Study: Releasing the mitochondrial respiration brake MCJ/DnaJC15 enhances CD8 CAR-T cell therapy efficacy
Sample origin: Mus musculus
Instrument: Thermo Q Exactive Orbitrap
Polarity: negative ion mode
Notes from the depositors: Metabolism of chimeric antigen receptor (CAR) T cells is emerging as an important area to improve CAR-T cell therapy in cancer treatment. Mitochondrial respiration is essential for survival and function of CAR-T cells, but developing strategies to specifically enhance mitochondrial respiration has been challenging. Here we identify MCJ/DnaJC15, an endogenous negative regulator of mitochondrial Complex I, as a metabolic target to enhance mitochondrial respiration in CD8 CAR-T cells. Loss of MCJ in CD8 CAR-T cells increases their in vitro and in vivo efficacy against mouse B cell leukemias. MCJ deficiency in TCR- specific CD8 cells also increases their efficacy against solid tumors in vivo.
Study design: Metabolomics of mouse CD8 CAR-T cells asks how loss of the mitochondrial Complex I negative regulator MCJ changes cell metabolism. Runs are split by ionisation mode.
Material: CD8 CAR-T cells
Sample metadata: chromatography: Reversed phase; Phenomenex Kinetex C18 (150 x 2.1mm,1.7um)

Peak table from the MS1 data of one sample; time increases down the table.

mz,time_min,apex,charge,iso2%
137.987,3.33,6.3e4,-,-
848.666,3.33,5.8e4,-,-
731.436,3.33,5.0e4,-,-
796.516,3.33,5.1e4,-,-
369.268,3.34,6.3e4,-,-
102.957,3.34,5.2e4,-,-
316.258,3.34,1.1e5,-,-
904.511,3.34,6.0e4,-,-
110.036,3.34,5.3e4,-,-
95.976,3.35,8.0e4,-,-
183.103,3.35,6.0e4,-,-
181.051,3.35,5.9e4,-,-
454.274,3.35,5.9e4,-,-
116.035,3.35,5.7e4,-,-
429.214,3.35,4.9e5,1,-
445.239,3.35,4.5e5,-,-
571.325,3.35,2.5e5,-,-
822.650,3.35,1.6e5,-,-
771.519,3.35,1.4e5,-,-
429.245,3.35,1.1e5,-,-
468.290,3.35,1.1e5,-,-
366.217,3.35,9.1e4,-,-
146.966,3.35,8.8e4,-,-
611.384,3.35,6.8e4,-,-
337.236,3.35,5.9e4,-,-
564.331,3.35,5.8e4,-,-
227.129,3.35,5.6e4,-,-
595.370,3.35,5.2e4,-,-
887.548,3.35,5.1e4,-,-
311.296,3.35,5.0e4,-,-
214.859,3.36,1.6e5,-,-
661.520,3.36,8.2e4,-,-
171.066,3.36,8.2e4,-,-
890.539,3.36,7.2e4,1,-
233.155,3.36,5.0e4,-,-
160.937,3.36,2.0e5,-,-
453.271,3.36,1.9e5,-,-
389.294,3.37,1.6e5,-,-
207.106,3.37,1.4e5,-,-
194.906,3.37,1.3e5,-,-
886.546,3.37,1.3e5,-,-
446.242,3.37,1.2e5,-,-
248.973,3.37,6.7e4,-,-
321.210,3.37,5.4e4,-,-
245.103,3.37,5.2e4,-,-
534.355,3.37,5.1e4,-,-
444.246,3.37,2.2e5,-,-
597.350,3.37,8.1e4,-,-
99.926,3.37,3.0e5,-,-
407.266,3.37,9.8e4,-,-
864.497,3.37,6.7e4,-,-
146.912,3.37,6.1e4,-,-
727.547,3.37,5.7e4,-,-
767.542,3.37,5.6e4,-,-
180.034,3.38,2.7e5,-,-
820.563,3.38,7.9e4,-,-
433.333,3.38,7.1e4,-,-
630.495,3.38,5.2e4,-,-
270.252,3.38,1.5e5,-,-
521.397,3.38,7.0e4,-,-
343.267,3.38,6.4e4,-,-
795.551,3.38,5.7e4,-,-
199.170,3.38,5.5e4,-,-
200.002,3.38,5.1e4,-,-
581.434,3.38,5.1e4,-,-
785.670,3.39,8.9e4,-,-
421.227,3.39,5.2e4,-,-
547.422,3.39,5.0e4,-,-
906.528,3.39,6.5e4,-,-
299.259,3.39,5.3e4,-,-
269.249,3.40,6.3e5,-,-
389.293,3.40,1.4e5,-,-
207.106,3.40,1.1e5,-,-
415.322,3.40,7.7e4,-,-
652.383,3.40,5.3e4,-,-
165.041,3.40,5.0e4,-,-
614.358,3.40,8.2e4,-,-
327.164,3.40,6.3e4,-,-
140.986,3.40,6.1e4,-,-
134.897,3.40,5.7e4,-,-
743.542,3.40,5.7e4,-,-
267.144,3.40,5.5e4,-,-
813.512,3.40,5.2e4,-,-
207.012,3.41,7.1e4,-,-
623.445,3.41,6.8e4,-,-
712.501,3.41,6.3e4,-,-
810.493,3.41,5.7e4,-,-
735.542,3.42,5.5e4,-,-
126.965,3.42,5.0e5,-,-
134.897,3.42,6.5e4,-,-
118.933,3.42,4.2e5,-,-
470.261,3.42,2.6e5,-,-
629.492,3.42,1.1e5,-,-
117.933,3.42,8.0e4,-,-
848.666,3.42,5.6e4,-,-
755.527,3.42,5.1e4,-,-
112.986,3.43,4.4e5,-,-
78.919,3.44,3.4e5,-,-
590.338,3.44,5.0e4,-,-
367.272,3.44,7.6e4,-,-
454.274,3.44,5.6e4,-,-
116.926,3.45,3.7e5,-,-
483.278,3.45,2.5e5,1,-
906.527,3.46,5.6e4,-,-
786.673,3.46,6.1e4,-,-
830.519,3.46,5.6e4,-,-
180.034,3.46,2.9e5,-,-
587.339,3.46,2.8e5,-,-
295.264,3.46,1.6e5,-,-
533.352,3.46,1.4e5,-,-
711.497,3.46,1.4e5,-,-
79.957,3.46,6.8e4,-,-
585.198,3.46,6.7e4,-,-
107.923,3.46,6.6e4,-,-
141.019,3.46,6.1e4,-,-
471.264,3.46,6.0e4,-,-
778.503,3.46,5.4e4,-,-
185.012,3.47,5.5e4,-,-
792.532,3.47,1.5e5,-,-
80.917,3.48,3.4e5,-,-
146.912,3.48,7.2e4,-,-
112.986,3.48,4.5e5,-,-
487.280,3.48,2.2e5,-,-
704.569,3.48,9.2e4,-,-
813.512,3.49,5.5e4,-,-
656.370,3.49,5.1e4,-,-
341.196,3.49,6.3e4,-,-
836.508,3.49,5.1e4,-,-
680.478,3.50,7.2e4,-,-
421.226,3.50,6.1e4,-,-
638.367,3.50,5.9e4,-,-
596.348,3.50,2.3e5,-,-
649.460,3.50,6.2e4,-,-
417.211,3.50,5.5e4,-,-
864.517,3.51,6.3e4,-,-
112.999,3.51,5.7e4,-,-
253.217,3.51,5.0e4,-,-
591.321,3.51,5.1e4,-,-
572.328,3.51,1.0e5,-,-
367.272,3.53,6.3e4,-,-
103.004,3.53,5.4e4,-,-
180.034,3.54,2.8e5,-,-
595.372,3.54,5.6e4,-,-
137.024,3.54,5.4e4,-,-
115.921,3.54,5.0e4,-,-
116.926,3.55,4.3e5,-,-
222.121,3.55,5.1e4,-,-
564.331,3.55,6.1e4,-,-
182.032,3.55,5.2e4,-,-
570.331,3.56,2.3e5,-,-
134.897,3.56,8.4e4,-,-
261.985,3.56,6.9e4,-,-
469.283,3.56,5.8e4,-,-
677.550,3.56,4.5e5,-,-
80.917,3.56,3.5e5,-,-
680.575,3.56,7.1e4,-,-
116.935,3.56,6.6e4,-,-
734.417,3.56,6.3e4,-,-
595.450,3.56,6.3e4,-,-
810.493,3.56,5.5e4,-,-
116.926,3.57,4.7e5,-,-
389.292,3.57,1.2e5,-,-
207.106,3.57,8.8e4,-,-
885.549,3.57,5.2e4,-,-
159.939,3.57,6.1e5,-,-
365.247,3.58,5.8e4,-,-
369.301,3.58,5.3e4,-,-
398.258,3.58,5.1e4,-,-
772.522,3.59,6.8e4,-,-
199.170,3.59,5.0e4,-,-
523.377,3.59,8.2e4,-,-
134.897,3.59,7.1e4,-,-
737.516,3.59,6.6e4,-,-
394.299,3.59,5.6e4,-,-
700.479,3.59,5.0e4,-,-
654.462,3.60,1.1e5,-,-
345.168,3.60,5.4e4,-,-
192.083,3.60,1.2e5,-,-
655.456,3.60,9.7e4,-,-
864.497,3.60,7.8e4,-,-
142.981,3.60,5.8e4,-,-
514.359,3.60,5.4e4,-,-
80.917,3.61,3.6e5,-,-
227.129,3.61,5.7e4,-,-
830.519,3.61,5.1e4,-,-
134.897,3.62,8.0e4,-,-
165.041,3.62,5.8e4,-,-
199.090,3.62,7.6e4,-,-
367.358,3.62,7.4e4,-,-
538.378,3.63,5.1e4,-,-
716.524,3.63,5.0e4,-,-
92.928,3.63,1.6e5,-,-
311.296,3.63,5.7e4,-,-
174.934,3.64,5.4e4,-,-
87.009,3.64,3.0e5,-,-
160.937,3.64,1.6e5,-,-
227.202,3.64,1.0e5,-,-
381.260,3.64,6.6e4,-,-
749.532,3.64,6.6e4,-,-
585.360,3.64,6.2e4,-,-
618.485,3.64,5.7e4,-,-
141.018,3.64,5.0e5,-,-
132.868,3.64,1.0e5,-,-
699.476,3.64,7.8e4,-,-
560.331,3.64,5.4e4,-,-
207.106,3.65,1.4e5,-,-
389.292,3.65,1.3e5,-,-
168.981,3.65,7.1e4,-,-
185.118,3.65,5.2e4,-,-
823.644,3.65,1.4e5,-,-
299.259,3.65,5.9e4,-,-
595.371,3.65,5.6e4,-,-
178.039,3.67,5.8e4,-,-
111.045,3.68,5.9e4,-,-
679.546,3.68,1.9e5,-,-
353.228,3.68,9.4e4,-,-
199.170,3.68,6.5e4,-,-
509.386,3.68,5.3e4,-,-
823.549,3.68,5.3e4,-,-
569.329,3.69,6.1e5,-,-
516.391,3.69,1.4e5,1,-
655.508,3.69,9.0e4,-,-
348.203,3.69,6.6e4,-,-
656.370,3.69,6.6e4,-,-
335.021,3.69,6.3e4,-,-
97.328,3.69,6.1e4,-,-
212.999,3.69,5.5e4,-,-
94.925,3.69,1.1e5,-,-
401.141,3.69,8.7e4,-,-
824.646,3.69,8.5e4,-,-
313.079,3.69,6.4e4,-,-
755.526,3.69,5.3e4,-,-
731.436,3.69,5.1e4,-,-
223.098,3.69,5.2e4,-,-
653.459,3.70,2.4e5,-,-
678.553,3.70,2.2e5,-,-
371.138,3.70,1.2e5,-,-
97.981,3.70,1.1e5,-,-
221.067,3.70,6.1e4,-,-
682.591,3.70,6.1e4,-,-
87.009,3.70,4.9e5,-,-
821.647,3.70,2.5e5,-,-
306.197,3.70,1.1e5,-,-
367.224,3.70,5.3e4,-,-
351.231,3.71,2.4e5,-,-
134.897,3.71,9.6e4,-,-
222.121,3.71,8.6e4,-,-
173.118,3.71,5.5e4,-,-
411.234,3.71,1.2e5,-,-
774.538,3.71,1.0e5,-,-
112.955,3.71,9.4e4,-,-
273.075,3.71,7.9e4,-,-
536.406,3.71,7.7e4,-,-
514.359,3.71,6.7e4,-,-
420.153,3.71,6.5e4,-,-
281.129,3.72,3.0e5,-,-
72.943,3.72,1.1e5,-,-
443.224,3.72,1.0e5,-,-
138.890,3.72,6.2e4,-,-
413.231,3.72,5.1e4,-,-
118.933,3.72,4.8e5,-,-
102.957,3.72,6.5e4,-,-
367.215,3.73,1.6e5,-,-
342.173,3.73,1.4e5,-,-
401.945,3.73,1.1e5,-,-
585.529,3.73,9.7e4,-,-
175.080,3.73,9.6e4,-,-
229.067,3.73,8.9e4,-,-
225.113,3.73,7.9e4,-,-
240.081,3.73,7.5e4,-,-
170.082,3.73,7.2e4,-,-
97.328,3.73,6.7e4,-,-
138.020,3.73,5.7e4,-,-
419.151,3.73,4.0e5,-,-
299.099,3.73,3.8e5,-,-
425.185,3.73,3.3e5,1,-
72.993,3.73,3.1e5,-,-
757.657,3.73,2.3e5,1,-
171.048,3.73,1.8e5,-,-
157.051,3.73,1.7e5,-,-
347.094,3.73,1.5e5,-,-
164.035,3.73,1.5e5,-,-
737.537,3.73,1.2e5,-,-
680.550,3.73,1.1e5,-,-
215.033,3.73,1.1e5,-,-
532.305,3.73,1.1e5,-,-
451.292,3.73,9.6e4,-,-
487.268,3.73,9.3e4,-,-
389.296,3.73,8.7e4,-,-
227.129,3.73,8.7e4,-,-
183.066,3.73,7.9e4,-,-
185.046,3.73,7.6e4,-,-
311.117,3.73,6.9e4,-,-
79.957,3.73,5.8e4,-,-
167.035,3.73,5.3e4,-,-
285.083,3.73,4.4e5,-,-
101.024,3.73,3.6e5,-,-
173.046,3.73,3.4e5,-,-
207.106,3.73,3.3e5,-,-
379.252,3.73,2.9e5,-,-
862.501,3.73,2.8e5,-,-
579.359,3.73,2.6e5,1,-
100.934,3.73,2.5e5,-,-
187.061,3.73,2.5e5,-,-
185.075,3.73,2.2e5,-,-
726.545,3.73,2.1e5,1,-
245.103,3.73,2.1e5,-,-
143.071,3.73,1.7e5,-,-
131.035,3.73,1.7e5,-,-
523.349,3.73,1.6e5,-,-
181.014,3.73,1.6e5,-,-
399.948,3.73,1.6e5,-,-
474.388,3.73,1.3e5,-,-
243.087,3.73,1.2e5,-,-
169.087,3.73,1.1e5,-,-
80.975,3.73,1.1e5,-,-
169.051,3.73,1.1e5,-,-
229.108,3.73,1.0e5,-,-
143.035,3.73,1.0e5,-,-
276.054,3.73,1.0e5,-,-
114.020,3.73,1.0e5,-,-
836.508,3.73,8.6e4,-,-
261.134,3.73,8.5e4,-,-
266.043,3.73,8.4e4,-,-
99.045,3.73,8.1e4,-,-
288.073,3.73,7.8e4,-,-
73.030,3.73,7.5e4,-,-
259.082,3.73,7.5e4,-,-
404.328,3.73,6.9e4,-,-
155.035,3.73,6.8e4,-,-
243.160,3.73,6.7e4,-,-
163.040,3.73,6.5e4,-,-
134.865,3.73,6.2e4,-,-
445.372,3.74,4.7e5,1,-
329.288,3.74,3.6e5,-,-
857.518,3.74,2.8e5,1,-
411.170,3.74,2.6e5,-,-
589.469,3.74,2.4e5,1,-
838.524,3.74,2.1e5,-,-
178.067,3.74,2.1e5,-,-
881.515,3.74,2.0e5,-,-
421.148,3.74,1.7e5,-,-
724.530,3.74,1.4e5,-,-
257.103,3.74,1.4e5,-,-
161.100,3.74,1.3e5,-,-
200.986,3.74,1.2e5,-,-
617.482,3.74,1.2e5,-,-
227.093,3.74,1.1e5,-,-
716.523,3.74,1.1e5,-,-
134.897,3.74,1.0e5,-,-
357.123,3.74,9.6e4,-,-
287.150,3.74,9.6e4,-,-
289.129,3.74,9.2e4,-,-
257.139,3.74,8.7e4,-,-
155.071,3.74,8.6e4,-,-
103.004,3.74,8.6e4,-,-
778.503,3.74,8.3e4,-,-
287.114,3.74,7.6e4,-,-
277.129,3.74,7.2e4,-,-
223.028,3.74,6.9e4,-,-
87.009,3.74,5.4e5,-,-
159.066,3.74,4.9e5,-,-
885.550,3.74,4.8e5,-,-
820.514,3.74,4.6e5,1,22
221.082,3.74,4.1e5,-,-
189.113,3.74,3.4e5,-,-
215.092,3.74,3.4e5,-,-
366.223,3.74,3.2e5,-,-
794.498,3.74,3.0e5,1,-
201.077,3.74,2.8e5,-,-
259.119,3.74,2.5e5,-,-
770.498,3.74,2.5e5,1,-
129.056,3.74,2.4e5,-,-
748.529,3.74,2.2e5,1,-
231.087,3.74,2.2e5,-,-
175.061,3.74,2.1e5,-,-
742.539,3.74,2.1e5,1,-
883.535,3.74,2.1e5,1,-
773.534,3.74,2.0e5,-,-
171.066,3.74,1.8e5,-,-
237.098,3.74,1.8e5,-,-
273.134,3.74,1.8e5,-,-
131.071,3.74,1.7e5,-,-
273.098,3.74,1.7e5,-,-
753.383,3.74,1.7e5,-,-
700.529,3.74,1.6e5,1,-
93.001,3.74,1.6e5,-,-
97.066,3.74,1.6e5,-,-
217.108,3.74,1.6e5,-,-
243.124,3.74,1.5e5,-,-
558.333,3.74,1.5e5,-,-
185.082,3.74,1.4e5,-,-
78.986,3.74,1.4e5,-,-
99.009,3.74,1.4e5,-,-
766.539,3.74,1.4e5,1,-
189.077,3.74,1.3e5,-,-
102.020,3.74,1.3e5,-,-
233.103,3.74,1.3e5,-,-
241.108,3.74,1.2e5,-,-
119.035,3.74,1.2e5,-,-
